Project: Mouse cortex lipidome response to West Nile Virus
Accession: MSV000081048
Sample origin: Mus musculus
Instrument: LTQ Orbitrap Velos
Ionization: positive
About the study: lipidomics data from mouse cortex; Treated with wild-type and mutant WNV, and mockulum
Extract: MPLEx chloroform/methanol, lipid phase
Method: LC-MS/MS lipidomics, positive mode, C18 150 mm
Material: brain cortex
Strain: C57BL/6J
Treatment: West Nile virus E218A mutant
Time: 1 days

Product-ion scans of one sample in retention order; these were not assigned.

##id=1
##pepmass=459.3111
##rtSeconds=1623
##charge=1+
质荷比 相对强度
403.2290 100.0
441.3560 96.3
442.3442 84.6
414.3539 62.4
399.2802 25.6
413.3363 23.2
377.1227 17.6
233.1805 15.9
234.1924 11.7
396.4022 11.3
401.2645 10.4
318.1403 9.0
204.0634 8.1
372.0739 7.6

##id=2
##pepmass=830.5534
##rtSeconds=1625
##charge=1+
质荷比 相对强度
812.5905 100.0
794.5752 22.2
183.9967 17.3
674.4263 12.0
690.4596 10.9
689.5885 7.5
478.4344 6.7
672.4583 4.8

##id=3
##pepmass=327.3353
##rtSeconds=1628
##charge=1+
质荷比 相对强度
250.9102 100.0
281.2362 57.2
271.3236 39.8
309.2897 20.7
253.2024 18.9
267.2207 10.2
285.1901 9.7
123.0728 8.3
174.9314 8.2
95.0157 7.6
268.3163 7.3
137.1319 6.5
235.1828 6.3
310.2557 6.1

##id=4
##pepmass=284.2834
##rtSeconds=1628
质荷比 相对强度
267.2247 100.0
266.2535 79.9
249.2183 52.0
248.2048 48.8
284.2867 18.1
247.2329 7.3

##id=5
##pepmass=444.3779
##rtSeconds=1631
质荷比 相对强度
444.3840 100.0
427.3694 41.5
426.3463 37.8
399.3034 26.0
381.4642 13.8
347.2827 12.9
436.8581 10.6
408.4552 9.6
400.2614 9.4
338.3080 8.5
368.1634 8.2
416.3918 7.2
257.1833 7.0
359.9012 6.1

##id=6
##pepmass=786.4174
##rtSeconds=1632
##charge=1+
质荷比 相对强度
768.4054 100.0
548.4163 64.1
769.3778 22.9
743.4517 13.6
221.0766 10.3
645.6025 7.8
239.0638 7.2
663.5743 4.1

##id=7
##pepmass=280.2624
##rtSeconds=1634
质荷比 相对强度
263.2308 100.0
280.2588 95.7
245.1744 42.1
224.2829 8.9
196.1425 8.8
226.2325 8.0
139.0324 5.4

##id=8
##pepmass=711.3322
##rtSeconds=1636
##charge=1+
质荷比 相对强度
613.5379 100.0
693.5203 92.5
612.6099 52.7
692.6549 46.0
626.1299 38.3
678.8409 36.8
667.4758 34.5
682.3846 31.5
638.6402 28.3
680.4600 27.5
684.4103 26.5
643.9885 25.0
651.4073 24.7
653.3179 22.7

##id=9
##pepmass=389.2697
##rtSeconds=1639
质荷比 相对强度
372.2295 100.0
306.1770 49.7
205.9677 23.5
170.0222 11.8

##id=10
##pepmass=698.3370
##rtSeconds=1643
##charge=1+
质荷比 相对强度
598.2210 100.0
654.2828 70.1
542.1588 35.3
597.2186 21.5
541.1544 13.2
329.0949 6.5
579.5359 5.5
653.2788 4.7
410.0619 4.7

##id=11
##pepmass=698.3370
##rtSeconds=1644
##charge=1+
质荷比 相对强度
654.2928 100.0
600.6122 28.2
601.5063 27.1
655.0210 13.9
681.4586 13.3
680.4343 12.1
656.4189 10.1
653.4189 8.1
440.8168 6.5
682.1847 6.3
614.1627 6.1
668.8311 5.8
599.5215 5.8
205.1277 4.7

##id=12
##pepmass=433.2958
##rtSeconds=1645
质荷比 相对强度
433.2968 100.0
98.9840 48.8
415.2864 43.6
233.0833 18.6
210.9495 16.0
208.9524 12.5
334.2283 4.8
416.2703 4.4
320.9184 3.5
204.0565 3.5
178.0410 3.3
222.0672 2.6
322.9156 2.6

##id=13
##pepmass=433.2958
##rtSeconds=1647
质荷比 相对强度
415.2689 100.0
320.8461 32.3
322.8155 24.8
233.0068 4.7
416.2894 4.3

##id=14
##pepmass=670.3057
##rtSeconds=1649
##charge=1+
质荷比 相对强度
615.3373 100.0
573.5689 94.9
653.6054 91.0
612.6942 79.5
627.0596 68.0
313.2337 60.7
583.4224 58.5
611.0319 54.4
652.5406 45.0
625.4323 44.0
661.9162 43.1
439.3052 40.0
281.3487 38.8
609.1507 33.3

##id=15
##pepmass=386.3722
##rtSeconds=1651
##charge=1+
质荷比 相对强度
201.1696 100.0
108.9969 98.8
203.8854 89.5
185.8296 86.3
115.0504 83.5

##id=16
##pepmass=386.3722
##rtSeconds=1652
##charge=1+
质荷比 相对强度
368.3388 100.0
326.3724 42.3
341.2018 40.7
369.3335 29.8
323.1846 19.7
300.9744 19.3
274.2178 18.7
183.0474 12.4
228.2117 12.1
328.1273 11.5
191.2206 10.1
330.1792 9.1
237.1523 8.2
263.0998 7.8

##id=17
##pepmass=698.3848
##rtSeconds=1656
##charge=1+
质荷比 相对强度
597.2178 100.0
653.2790 77.6
541.1535 35.9
191.1425 35.5
578.5214 16.4
600.5057 10.9
221.0832 9.9
225.0405 8.3
577.5084 7.8
599.5016 7.5
120.9657 6.0
128.9530 5.9
369.1813 5.1
95.0849 5.0

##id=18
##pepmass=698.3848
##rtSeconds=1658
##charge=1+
质荷比 相对强度
653.2245 100.0
600.4855 38.3
599.5470 26.0
642.4905 20.1
680.4752 19.3
654.0489 10.7
611.4928 8.7
681.4290 8.5
557.4866 8.1
578.6509 7.0
597.4202 5.1
452.2436 4.7
590.1044 4.2

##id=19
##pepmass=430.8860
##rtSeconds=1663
质荷比 相对强度
320.8644 100.0
318.8557 49.7
208.9070 12.1
311.2999 5.1
413.3672 5.0
210.9399 5.0

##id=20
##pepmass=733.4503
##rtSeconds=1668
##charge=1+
质荷比 相对强度
715.7440 100.0
714.9188 82.8
648.4894 55.1
466.4489 50.8
184.0095 49.2
635.5708 48.4
703.4091 46.2
675.3512 40.9
687.3030 39.6
701.4080 39.1
449.0500 37.7
647.8513 36.9
711.0461 34.4
700.6034 33.6

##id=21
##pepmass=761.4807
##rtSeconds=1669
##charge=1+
质荷比 相对强度
191.1424 100.0
184.0726 50.4
151.0748 30.1
207.1371 26.3
135.0798 10.4
185.0762 6.6
149.0954 4.7

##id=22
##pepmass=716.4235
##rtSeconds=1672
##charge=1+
质荷比 相对强度
410.1616 100.0
207.0732 50.2
548.1469 49.9
604.2465 20.4
660.5209 18.2
659.8621 12.8
508.2675 10.0
191.0964 9.6
285.2610 7.2
510.3795 5.5
545.7672 4.1

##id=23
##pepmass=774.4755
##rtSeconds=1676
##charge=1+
质荷比 相对强度
756.5884 100.0
633.3392 23.9
715.5314 23.1
731.6039 21.9
676.6692 15.6
496.3007 13.7
738.4972 13.2
184.0970 11.4
589.6263 10.8
711.5159 9.2
444.3432 8.3
674.7410 7.3
714.5355 7.0
631.6094 6.7

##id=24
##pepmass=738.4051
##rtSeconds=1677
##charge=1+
质荷比 相对强度
738.4058 100.0
548.2715 24.1
213.1242 15.1
191.1425 2.8
530.2603 1.1
549.2744 1.1
720.3975 1.1
184.0732 1.0

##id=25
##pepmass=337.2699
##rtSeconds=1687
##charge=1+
质荷比 相对强度
307.2285 100.0
281.2800 88.4
319.3436 57.2
280.2336 32.5
320.2527 25.6
264.2675 16.8
263.1579 16.5
301.2586 9.0
125.1278 6.5
293.1138 6.5
250.1971 6.0
207.1973 5.4
279.0589 5.4
302.3014 5.3

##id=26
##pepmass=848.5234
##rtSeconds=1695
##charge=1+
质荷比 相对强度
830.4888 100.0
694.4867 43.9
848.5175 39.6
707.5153 27.8
571.4735 26.9
663.5930 24.3
533.4633 23.8
686.4081 22.5
704.4796 19.6
674.4868 17.4
577.3697 14.8
656.5789 14.4
718.4348 13.0
805.5682 12.5

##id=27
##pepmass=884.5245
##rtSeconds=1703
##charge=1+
质荷比 相对强度
184.0726 100.0
797.5028 63.6
513.2327 34.9
465.2328 28.4
167.9790 26.5
341.3028 19.3
124.9367 13.2
142.9480 12.6
717.4528 11.0
91.0542 10.2
866.5045 9.9
208.0082 6.8
173.0495 5.6
251.2593 5.5

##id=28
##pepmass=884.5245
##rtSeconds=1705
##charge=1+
质荷比 相对强度
797.4807 100.0
866.4658 83.5
699.5472 39.0
848.5920 15.8
798.5432 7.7
681.6407 7.4
841.6095 6.2
852.6392 6.0
867.5012 5.5
717.5621 4.6

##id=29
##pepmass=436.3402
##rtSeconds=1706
质荷比 相对强度
391.2842 100.0
436.3441 68.7
418.4318 57.4
324.9582 45.6
323.9251 34.2
322.9049 29.6
419.3945 22.1
390.4229 16.4
326.0061 15.7
322.0436 13.5
351.0912 11.4
401.3909 9.6
282.1752 8.2
321.1648 8.0

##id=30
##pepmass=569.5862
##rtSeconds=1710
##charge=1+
质荷比 相对强度
285.2975 100.0
284.2941 60.3
286.3003 50.0
128.9535 9.4
130.1583 4.2

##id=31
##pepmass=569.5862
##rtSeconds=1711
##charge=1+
质荷比 相对强度
285.2466 100.0
286.2214 60.1
284.2602 54.3

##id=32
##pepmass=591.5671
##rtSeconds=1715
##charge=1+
质荷比 相对强度
573.5557 100.0
307.3412 85.1
308.2139 64.8
574.5244 42.3
306.2478 31.3
449.0652 21.4
505.9731 20.8
517.3823 19.0
284.2993 15.4
462.2885 12.2
492.8272 12.0
531.4272 11.6
172.0968 10.0
301.2958 9.5

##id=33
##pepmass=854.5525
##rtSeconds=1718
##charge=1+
质荷比 相对强度
836.5428 100.0
854.5405 16.5
818.5569 13.6
184.0415 13.2
795.4708 10.1
713.5609 8.9
811.5004 8.8
752.5870 7.4
496.3577 6.1
740.6143 5.4
837.6010 4.1

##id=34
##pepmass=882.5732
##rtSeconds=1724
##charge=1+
质荷比 相对强度
864.5734 100.0
846.5786 36.2
697.5215 17.9
183.9919 10.4
766.5156 5.7

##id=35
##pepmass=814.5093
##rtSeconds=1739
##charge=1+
质荷比 相对强度
796.5199 100.0
673.4669 57.4
727.4796 53.2
755.3331 26.2
341.2632 12.4
629.4829 11.5
771.5829 10.7
778.6343 9.5
797.3488 7.6
591.4365 6.4
184.0732 6.2
716.6210 5.1
754.4402 4.4

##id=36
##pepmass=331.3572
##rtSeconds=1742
质荷比 相对强度
98.9839 100.0
128.9531 41.4
108.0441 20.2
313.2506 17.5
176.9886 14.9
164.9197 10.3
209.1130 9.3
241.2374 8.5
313.2148 8.5
127.1519 8.4
159.8162 8.1
227.9699 8.1
179.7836 7.6

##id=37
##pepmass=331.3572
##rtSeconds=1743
质荷比 相对强度
252.9088 100.0
254.9278 55.4
313.1491 49.6
295.1963 26.3
271.2469 17.8
277.1836 17.0
241.1749 14.0
299.2329 13.3
224.0974 9.1
251.1430 8.4
189.0547 8.0
286.0677 7.9
176.9611 7.7
134.8542 6.7

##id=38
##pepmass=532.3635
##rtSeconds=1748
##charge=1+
质荷比 相对强度
375.1703 100.0
431.2323 80.6
489.2926 50.2
213.1237 32.4
487.2956 28.5
191.1423 21.2
128.9530 8.3
471.2790 6.8
110.0590 5.3
369.3327 5.1
319.1080 4.5

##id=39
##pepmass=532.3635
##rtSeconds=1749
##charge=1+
质荷比 相对强度
487.2967 100.0
431.1982 21.4
471.3192 13.9
489.3402 7.3
514.3420 7.0
515.3528 6.0

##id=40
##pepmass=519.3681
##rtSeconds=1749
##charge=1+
质荷比 相对强度
362.1865 100.0
418.2490 44.1
306.1243 11.6
474.3126 6.1

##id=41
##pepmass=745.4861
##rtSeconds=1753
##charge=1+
质荷比 相对强度
700.4127 100.0
644.2507 93.5
191.0980 46.4
555.2206 39.8
588.2047 36.0
532.2245 27.0
410.1750 20.1
554.2211 19.3
727.5874 13.3
647.6171 8.7
726.8342 8.1
508.3320 7.0
325.2341 5.2
646.4480 5.1

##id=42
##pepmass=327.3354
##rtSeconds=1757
质荷比 相对强度
98.9839 100.0
174.9915 29.2
215.0699 12.4
233.0355 9.3
164.9203 7.8
266.9856 6.4
109.1001 5.8
224.9795 5.2
192.7711 4.9
167.1400 4.4
261.2702 4.2

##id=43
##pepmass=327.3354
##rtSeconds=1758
质荷比 相对强度
251.0244 100.0
281.2981 31.6
309.2303 26.4
175.0034 8.2
253.1985 6.3
285.0233 5.9
113.0130 5.8
283.0426 5.5
267.0774 4.9
263.1356 4.2
291.2858 4.2

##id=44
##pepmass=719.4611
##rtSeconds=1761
质荷比 相对强度
191.1423 100.0
192.1456 72.4
719.4611 32.6
193.1487 15.6
135.0798 12.7
136.0835 5.1
463.2189 4.8
149.0952 4.6
163.1478 4.4
621.4847 4.2

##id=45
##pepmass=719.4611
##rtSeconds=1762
质荷比 相对强度
702.4808 100.0
621.4941 56.2
701.2621 27.7
646.4100 14.3
634.2592 13.5
437.0176 13.3
463.4197 10.3
501.4716 8.1
476.8520 7.6
675.1718 7.5
704.4403 7.3
500.3714 6.4
663.6381 6.1
590.0493 6.0

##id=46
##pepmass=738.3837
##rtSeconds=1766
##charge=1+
质荷比 相对强度
548.2399 100.0
695.5056 19.0
694.4738 15.0
719.5200 14.9
720.6927 13.0
681.2795 8.2
682.2412 7.3
677.5637 7.1
614.3983 6.0
597.5880 5.9
708.1250 5.8
673.4757 5.5
596.3715 5.2
613.5311 4.9

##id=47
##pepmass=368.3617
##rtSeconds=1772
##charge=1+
质荷比 相对强度
350.3029 100.0
351.2748 36.8
327.1351 32.1
332.9348 20.8
323.2593 17.7
310.1679 14.2
336.3330 10.7
338.3489 9.1
308.2915 8.6
326.2268 8.3
200.1089 6.4
322.3689 6.1
324.1269 5.4
238.3000 5.3

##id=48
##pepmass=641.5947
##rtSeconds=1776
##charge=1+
质荷比 相对强度
623.4393 100.0
582.7247 80.3
556.3206 64.3
332.2517 53.4
598.3097 41.2
581.4942 32.4
535.3277 29.6
608.2865 28.5
559.2202 28.2
548.6956 23.1
411.2787 18.6
419.3469 18.5
585.4265 17.9
397.1953 17.8

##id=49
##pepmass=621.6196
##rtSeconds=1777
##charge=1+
质荷比 相对强度
311.3554 100.0
577.1877 61.9
312.3737 49.7
603.5952 45.4
536.4084 37.4
561.4090 26.5
563.6130 19.9
310.3453 16.2
589.6725 14.9
578.2625 13.8
281.2311 13.6
518.1974 11.9
612.3300 10.7
604.5244 10.7

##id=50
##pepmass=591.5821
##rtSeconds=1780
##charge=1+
质荷比 相对强度
310.2396 100.0
282.1879 56.1
573.4221 10.1
574.4772 8.5

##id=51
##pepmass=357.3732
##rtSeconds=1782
质荷比 相对强度
115.0385 100.0
128.9532 22.1
287.0038 18.5
299.8661 6.9
335.0723 6.1
315.9030 5.2
177.8511 5.1
164.9208 5.0
149.0480 4.8

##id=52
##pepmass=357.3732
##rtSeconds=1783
质荷比 相对强度
245.1043 100.0
339.1492 35.5
115.0429 34.9
132.9969 30.5
227.0912 30.2
340.1794 17.6
314.9948 14.5
283.2697 13.3
299.1221 10.2
265.2764 9.3
329.3045 8.9
225.1354 8.5
268.9996 8.1
137.0480 6.6

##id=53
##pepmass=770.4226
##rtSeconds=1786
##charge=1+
质荷比 相对强度
727.3865 100.0
548.3108 21.8
629.4620 15.8
647.3983 11.4
223.0523 11.0
753.3669 7.2

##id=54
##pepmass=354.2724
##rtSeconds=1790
质荷比 相对强度
337.2479 100.0
175.1140 63.3
103.0316 61.7
336.2494 48.3
267.0623 26.1
266.1513 13.0
295.8462 11.7
281.2115 11.0
337.9561 6.8
284.2816 6.0
327.2802 5.8
176.0093 5.6
177.1705 4.7
309.1254 4.5

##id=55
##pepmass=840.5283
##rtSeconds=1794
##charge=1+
质荷比 相对强度
822.5172 100.0
804.6071 18.5
699.5416 10.7
655.5646 10.4
663.5216 7.0
681.5043 4.9
761.4760 4.3
779.5607 4.2

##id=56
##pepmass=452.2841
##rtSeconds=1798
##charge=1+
质荷比 相对强度
407.2887 100.0
435.3207 59.0
434.4795 29.1
367.1177 14.8
392.0984 12.6
389.3222 10.9
408.4867 10.3
394.2814 8.8
350.1600 7.8
433.4078 7.6
226.1446 7.1
406.1647 6.0
370.9422 5.9
153.1913 5.4

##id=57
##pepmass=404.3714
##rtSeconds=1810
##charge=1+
质荷比 相对强度
330.2451 100.0
137.0181 28.4
329.2419 15.3
128.9530 5.7
404.3774 5.5
138.0212 5.0
387.2644 4.1

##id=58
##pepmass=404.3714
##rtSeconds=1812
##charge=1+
质荷比 相对强度
330.1765 100.0
329.2101 19.5
136.9654 11.1
387.1835 9.7
386.3550 4.8

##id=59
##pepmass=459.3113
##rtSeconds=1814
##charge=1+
质荷比 相对强度
459.3159 100.0
441.2749 63.4
442.3196 23.6
403.2532 13.2
233.0699 11.9
450.5276 5.0
204.0841 4.8
234.1057 4.5
377.3125 3.8
397.3368 3.6
423.4802 3.5
320.3186 3.5
414.1114 3.5
443.4485 3.1

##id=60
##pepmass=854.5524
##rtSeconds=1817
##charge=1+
质荷比 相对强度
836.5699 100.0
183.9910 20.7
636.4730 16.2
818.5717 15.8
496.2813 14.8
618.3821 8.5
811.6162 8.2
620.4485 7.4
478.3587 5.2
810.8673 4.6
795.4231 4.6
767.5570 4.3

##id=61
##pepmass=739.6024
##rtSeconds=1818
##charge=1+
质荷比 相对强度
722.5101 100.0
723.5259 84.2
599.5182 77.9
704.4312 42.8
654.9835 38.5
642.5537 26.8
696.9391 25.8
292.0869 23.2
681.5803 23.1
570.0201 18.2
631.8958 17.1
456.0844 16.0
620.8528 15.1
697.5459 14.3

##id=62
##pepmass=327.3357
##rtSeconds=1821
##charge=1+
质荷比 相对强度
98.9840 100.0
233.0358 20.9
174.9918 18.8
153.0693 10.4
164.9201 9.2
95.0856 8.5
229.0995 6.7
215.0694 6.3
311.3594 4.8
123.1171 4.7
282.7525 4.6

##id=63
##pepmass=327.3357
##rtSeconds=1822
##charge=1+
质荷比 相对强度
250.9347 100.0
281.2770 16.4
309.3610 15.0
174.9702 9.3
267.1015 6.4
239.2198 5.4

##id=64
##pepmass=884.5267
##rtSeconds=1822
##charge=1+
质荷比 相对强度
184.0725 100.0
797.5032 28.6
341.3033 12.8

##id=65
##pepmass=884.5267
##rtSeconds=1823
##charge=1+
质荷比 相对强度
866.5859 100.0
797.5099 78.4
699.5559 29.9
848.6893 17.1
852.7045 12.4
867.6930 9.8
600.3019 9.1
825.6652 6.8
798.2706 6.2
681.6115 6.2
513.2820 5.9
799.5056 5.6
717.6339 5.2
508.1341 5.2

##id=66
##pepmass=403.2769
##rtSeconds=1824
质荷比 相对强度
329.2416 100.0
320.2130 90.6
386.2596 85.2
206.0723 52.7
137.0180 29.6
170.0957 14.5
264.2677 12.9
198.2206 5.2

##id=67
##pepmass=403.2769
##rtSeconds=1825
质荷比 相对强度
386.2588 100.0
329.2170 84.6
320.2010 42.6
206.0206 25.4
136.9563 12.7
170.0156 11.3
385.3287 6.5
198.2388 4.5

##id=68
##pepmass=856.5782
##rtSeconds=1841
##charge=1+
质荷比 相对强度
838.5059 100.0
820.5709 26.5
769.4648 22.2
183.9384 17.9
715.5795 7.8
813.5065 6.1
341.2816 4.2

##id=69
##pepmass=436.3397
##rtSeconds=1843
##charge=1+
质荷比 相对强度
98.9839 100.0
418.2861 36.7
210.9497 14.8
235.0796 11.1
236.0834 11.0
128.9530 10.4
212.9452 7.4
251.0462 6.0
155.8979 5.4
154.1223 5.1
149.0228 5.0
337.2267 4.9
171.1490 4.8
419.2721 4.3

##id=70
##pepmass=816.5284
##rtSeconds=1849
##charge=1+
质荷比 相对强度
798.5094 100.0
799.6460 28.1
780.5132 18.5
675.5282 18.2
773.3661 13.7
737.4938 6.6
755.5311 6.0
657.5895 5.5
729.4980 5.2
631.4619 4.2

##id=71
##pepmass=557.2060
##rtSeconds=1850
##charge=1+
质荷比 相对强度
540.2103 100.0
539.4763 16.5
183.1196 11.9
340.0616 11.9
493.5663 5.9

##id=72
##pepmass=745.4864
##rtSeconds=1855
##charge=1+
质荷比 相对强度
219.1040 100.0
728.4392 30.0
647.4520 24.5
727.6912 18.6
689.4904 18.3
184.0412 11.9
660.5809 9.6
672.4330 9.1
677.3857 8.6
659.4025 7.6
694.0123 6.8
463.1358 6.2
615.4727 5.8
687.2928 5.7

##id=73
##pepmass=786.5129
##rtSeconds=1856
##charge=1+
质荷比 相对强度
645.5770 100.0
743.5624 86.7
562.4399 73.7
768.3263 63.6
433.4360 48.7
769.2954 35.5
663.5431 30.0
688.6633 30.0
707.0100 27.6
729.9630 27.1
184.0655 24.7
730.7627 24.5
564.2742 18.2
700.3864 13.8

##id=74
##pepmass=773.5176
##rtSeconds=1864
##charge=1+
质荷比 相对强度
730.4805 100.0
756.5547 65.9
632.5396 15.0
650.4465 14.0
675.3993 11.5
755.5833 8.2
549.3323 7.2
504.4915 5.3
712.7688 4.2
385.3134 4.1

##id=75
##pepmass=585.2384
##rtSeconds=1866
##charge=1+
质荷比 相对强度
521.5413 100.0
522.5172 52.2
576.7065 45.3
567.4877 38.6
568.4384 22.6
341.2380 22.1
539.5737 19.1
540.4828 15.8
527.3154 14.2
541.5237 12.3
566.7133 11.5
294.3314 9.2
500.4019 8.9
526.5280 8.6

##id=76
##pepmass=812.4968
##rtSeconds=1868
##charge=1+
质荷比 相对强度
794.4661 100.0
578.3314 31.5
671.5599 25.4
714.6836 19.0
207.9011 17.5
776.5348 16.6
627.6566 15.1
653.5485 15.0
605.7080 14.6
769.4982 12.6
725.6312 12.3
751.5157 9.7
313.1884 9.4
635.4399 7.0

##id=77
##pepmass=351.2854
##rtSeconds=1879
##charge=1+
质荷比 相对强度
334.3257 100.0
333.2086 87.5
315.3109 28.8
203.1924 23.0
177.1889 22.7
219.1722 22.2
305.2538 19.2
268.0395 17.2
207.0080 13.3
237.1166 12.7
301.2440 11.6
100.9479 11.2
265.2306 11.1
349.1082 10.0

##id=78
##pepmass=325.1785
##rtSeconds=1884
质荷比 相对强度
307.3003 100.0
289.3143 59.8
308.2656 46.8
290.3197 23.2
269.2147 14.6
297.1747 7.8
193.0918 6.6
135.0916 5.9
223.1953 5.8
139.1213 5.6
268.2964 5.1
212.1053 5.1
151.1717 4.7
265.1412 4.3

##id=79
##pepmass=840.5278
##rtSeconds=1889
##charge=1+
质荷比 相对强度
822.5112 100.0
699.5906 29.8
655.6782 21.6
804.5126 20.1
341.3699 10.3
797.5270 10.3
681.6232 10.2
781.6332 7.7
779.6328 7.0
663.5835 6.7
742.6343 4.5
708.6130 4.3
740.6742 4.0

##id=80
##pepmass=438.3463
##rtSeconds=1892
质荷比 相对强度
393.2286 100.0
392.2489 23.2
420.2858 11.4
421.3603 8.9

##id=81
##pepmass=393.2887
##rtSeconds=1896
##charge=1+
质荷比 相对强度
393.2940 100.0
281.1306 77.4
375.2442 69.6
150.0201 52.4
280.1357 48.9
149.0701 43.3
151.1114 38.4
113.1221 36.1
295.2945 26.8
350.1704 24.9
337.0334 24.0
169.0827 17.7
231.1876 15.9
241.1893 15.5

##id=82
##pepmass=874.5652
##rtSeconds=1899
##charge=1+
质荷比 相对强度
856.6167 100.0
815.5272 32.3
787.5275 23.4
689.6643 23.2
838.6675 19.3
857.5062 13.6
184.0539 12.0
814.8221 9.4
733.7091 9.2
842.6774 9.2
678.4543 8.4
688.6982 8.2
789.6238 7.6
660.5798 7.4

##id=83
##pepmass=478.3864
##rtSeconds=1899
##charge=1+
质荷比 相对强度
184.0725 100.0
124.9996 94.2
460.3191 30.5
150.0205 20.9
97.0647 20.2
151.0103 14.4
194.0286 14.1
419.0320 13.4
347.1987 11.6
225.9542 11.3
130.8634 11.2
126.0163 11.0
299.6885 10.6
168.8374 9.7

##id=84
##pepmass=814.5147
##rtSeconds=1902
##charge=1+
质荷比 相对强度
796.4745 100.0
673.4846 88.1
755.5432 26.3
778.4808 25.4
727.4012 25.2
771.5825 15.2
716.5427 14.3
655.5363 12.0
770.9175 7.3
548.2871 7.1
629.4178 6.4
698.5740 6.3
341.2314 6.0
753.5021 5.5

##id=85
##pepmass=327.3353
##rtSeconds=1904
质荷比 相对强度
98.9839 100.0
174.9919 39.2
164.9200 25.9
233.0367 11.6
215.0677 8.8
133.0846 6.4
95.0856 5.9
192.1397 4.0

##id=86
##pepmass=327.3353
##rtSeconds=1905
质荷比 相对强度
250.9807 100.0
281.1763 14.8
309.2131 11.0
174.8933 9.0
267.1274 8.9
211.0847 6.1
271.0796 5.4
289.6941 4.1

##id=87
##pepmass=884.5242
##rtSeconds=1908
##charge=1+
质荷比 相对强度
866.4656 100.0
797.5433 86.0
699.5059 18.2
600.3464 15.2
848.6079 12.7
841.6835 9.9
796.6302 8.5
824.6075 7.6
867.5387 7.5
681.6028 7.3
825.6331 6.5
526.3933 6.2
756.5385 5.2
421.2060 4.6

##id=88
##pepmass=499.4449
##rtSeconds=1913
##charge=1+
质荷比 相对强度
289.1339 100.0
329.2410 13.1
233.0713 10.1
107.9664 9.0

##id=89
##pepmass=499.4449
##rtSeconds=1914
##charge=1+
质荷比 相对强度
289.1718 100.0
414.1787 70.7
481.3184 28.7
482.4302 20.5
454.2813 16.9
441.3063 14.5
329.2423 10.9
439.2627 5.5
435.8531 5.0
455.3106 4.9
442.9371 4.7
467.4455 4.5
415.1239 4.1

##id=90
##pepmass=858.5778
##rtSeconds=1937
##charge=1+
质荷比 相对强度
184.0727 100.0
207.9972 24.1
120.9656 11.5
124.9994 5.2

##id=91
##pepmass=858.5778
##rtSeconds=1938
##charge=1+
质荷比 相对强度
673.5610 100.0
840.5566 67.4
771.4624 51.8
651.5810 18.8
718.4750 18.6
822.7213 13.9
184.0466 11.6
506.3743 11.4
760.5955 11.2
702.5161 10.8
207.9142 10.0
841.1960 6.1
815.5741 5.4
717.6340 4.8
